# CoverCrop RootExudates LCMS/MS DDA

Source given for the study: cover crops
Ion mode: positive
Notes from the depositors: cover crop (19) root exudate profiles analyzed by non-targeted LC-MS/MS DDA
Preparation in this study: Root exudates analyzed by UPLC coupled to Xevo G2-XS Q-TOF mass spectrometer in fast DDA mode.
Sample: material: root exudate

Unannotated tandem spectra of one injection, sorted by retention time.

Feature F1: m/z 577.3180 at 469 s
548.225 : 143;
547.212 : 534;
547.184 : 315;
546.344 : 199;
546.207 : 293;
546.188 : 382;
537.154 : 214;
516.183 : 227;
516.168 : 192;
515.197 : 185;
515.170 : 999;
505.326 : 152;
456.207 : 144;
439.240 : 214;
420.142 : 188;
374.050 : 152;
368.368 : 144;
354.125 : 144;
343.244 : 240;
329.097 : 152;
299.179 : 140;
277.116 : 170;
240.090 : 188;
225.068 : 552;
161.077 : 307;
160.072 : 373;
136.090 : 270;
130.072 : 399

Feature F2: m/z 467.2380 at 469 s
450.256 : 585;
405.146 : 528;
381.165 : 542;
350.165 : 500;
349.211 : 485;
349.126 : 614;
332.191 : 471;
322.232 : 870;
316.684 : 999;
288.059 : 785;
277.149 : 675;
273.120 : 884;
269.067 : 728;
260.113 : 927;
259.129 : 628;
253.121 : 899;
247.146 : 756;
221.188 : 542;
218.083 : 500;
184.080 : 556;
181.127 : 671;
169.095 : 471;
161.091 : 899;
160.076 : 571;
135.082 : 528;
119.092 : 524;
111.046 : 442;
89.061 : 542

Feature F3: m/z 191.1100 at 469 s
189.067 : 368;
188.039 : 513;
177.057 : 513;
176.134 : 329;
164.057 : 552;
163.066 : 329;
162.049 : 289;
161.097 : 960;
151.059 : 988;
151.050 : 831;
150.043 : 302;
149.102 : 591;
148.090 : 381;
144.086 : 316;
143.088 : 316;
140.056 : 289;
134.098 : 289;
132.083 : 460;
129.072 : 295;
117.056 : 316;
115.063 : 486;
105.977 : 500;
105.068 : 276;
103.055 : 631;
91.058 : 394;
80.057 : 342;
68.983 : 999;
68.978 : 302

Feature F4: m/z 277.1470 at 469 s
277.147 : 528;
260.190 : 320;
249.150 : 368;
236.109 : 443;
234.118 : 405;
234.086 : 339;
231.180 : 735;
222.113 : 302;
208.083 : 358;
206.187 : 537;
201.047 : 999;
197.100 : 650;
193.101 : 518;
191.131 : 311;
187.107 : 603;
185.131 : 311;
181.081 : 725;
177.128 : 339;
157.094 : 490;
151.121 : 537;
142.043 : 697;
134.097 : 368;
123.078 : 790;
119.088 : 433;
107.089 : 480;
103.051 : 386;
91.056 : 487;
91.049 : 377

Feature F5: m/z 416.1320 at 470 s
399.233 : 126;
385.145 : 199;
372.236 : 173;
370.098 : 145;
355.133 : 208;
355.118 : 140;
354.142 : 105;
354.121 : 999;
341.122 : 101;
311.124 : 165;
311.109 : 222;
298.100 : 135;
295.097 : 95;
289.192 : 80;
289.116 : 113;
285.113 : 95;
269.088 : 92;
263.172 : 125;
243.145 : 90;
239.085 : 319;
239.075 : 460;
226.083 : 82;
220.106 : 117;
204.094 : 123;
202.075 : 95;
162.070 : 109;
130.069 : 95;
112.120 : 213

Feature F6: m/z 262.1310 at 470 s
249.153 : 83;
247.102 : 72;
233.128 : 66;
233.115 : 84;
219.109 : 96;
218.098 : 124;
217.113 : 105;
217.084 : 62;
206.093 : 135;
205.094 : 355;
205.082 : 132;
204.089 : 275;
192.090 : 123;
192.081 : 70;
191.078 : 999;
190.070 : 98;
178.070 : 192;
176.052 : 92;
170.108 : 66;
164.021 : 98;
156.084 : 64;
151.091 : 58;
144.081 : 92;
138.126 : 62;
134.103 : 86;
119.086 : 83;
117.059 : 83;
81.069 : 90

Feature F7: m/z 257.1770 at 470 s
255.091 : 115;
248.107 : 102;
243.118 : 124;
242.184 : 138;
240.094 : 140;
230.087 : 96;
229.180 : 75;
229.075 : 194;
228.164 : 153;
228.143 : 78;
225.074 : 90;
214.152 : 392;
211.057 : 88;
200.148 : 137;
200.138 : 437;
199.138 : 103;
199.129 : 275;
198.131 : 73;
193.015 : 83;
188.112 : 111;
187.126 : 121;
186.125 : 999;
185.126 : 179;
185.116 : 194;
183.058 : 111;
156.096 : 90;
130.073 : 99;
107.085 : 71

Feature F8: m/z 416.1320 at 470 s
398.321 : 133;
386.136 : 211;
385.149 : 146;
385.128 : 134;
370.116 : 203;
370.100 : 129;
366.267 : 170;
355.142 : 128;
354.149 : 110;
354.123 : 999;
341.139 : 196;
311.113 : 229;
273.113 : 226;
271.156 : 131;
257.107 : 152;
241.056 : 110;
240.087 : 131;
239.080 : 587;
237.981 : 143;
217.107 : 119;
198.093 : 116;
189.173 : 309;
189.111 : 146;
147.120 : 122;
143.078 : 196;
140.995 : 104;
100.118 : 146;
64.044 : 170

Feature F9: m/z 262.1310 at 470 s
262.133 : 196;
248.141 : 168;
247.138 : 266;
246.100 : 195;
234.127 : 133;
233.123 : 210;
232.115 : 316;
220.106 : 133;
218.106 : 368;
218.094 : 102;
206.089 : 154;
205.094 : 677;
204.094 : 242;
204.079 : 196;
200.027 : 154;
192.082 : 144;
191.082 : 999;
191.073 : 538;
190.079 : 117;
190.068 : 160;
181.100 : 133;
154.074 : 158;
139.018 : 140;
135.101 : 161;
132.087 : 130;
122.069 : 161;
103.061 : 123;
79.062 : 154

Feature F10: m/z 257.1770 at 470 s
242.191 : 206;
242.111 : 151;
241.100 : 104;
239.171 : 140;
230.075 : 104;
229.083 : 181;
228.173 : 145;
215.149 : 112;
215.085 : 161;
214.165 : 112;
213.146 : 326;
211.049 : 189;
201.160 : 104;
200.149 : 262;
200.139 : 359;
200.130 : 133;
199.141 : 300;
187.140 : 175;
186.125 : 999;
185.135 : 110;
185.115 : 460;
183.049 : 114;
182.121 : 120;
173.116 : 112;
169.094 : 102;
157.088 : 106;
155.070 : 159;
105.069 : 102

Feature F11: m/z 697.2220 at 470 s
667.309 : 49;
667.222 : 288;
666.218 : 999;
665.225 : 43;
656.352 : 66;
639.223 : 38;
635.199 : 39;
580.292 : 55;
565.186 : 44;
563.196 : 44;
538.197 : 81;
536.195 : 44;
535.184 : 58;
529.717 : 36;
505.178 : 38;
504.193 : 41;
504.162 : 316;
469.078 : 37;
433.203 : 37;
352.163 : 37;
231.166 : 40;
213.068 : 41;
184.074 : 90;
161.077 : 48;
160.081 : 54;
160.072 : 61;
130.066 : 35;
86.096 : 36

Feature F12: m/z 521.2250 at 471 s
480.178 : 53;
381.174 : 34;
376.200 : 45;
361.168 : 97;
346.204 : 33;
333.212 : 50;
333.198 : 53;
331.827 : 39;
288.137 : 36;
264.163 : 38;
249.178 : 48;
240.168 : 36;
228.159 : 40;
219.152 : 41;
219.065 : 42;
211.098 : 36;
209.086 : 70;
175.083 : 55;
162.093 : 35;
161.081 : 177;
160.077 : 999;
145.063 : 89;
145.051 : 36;
132.090 : 33;
132.084 : 46;
128.052 : 40;
117.057 : 80;
81.069 : 32
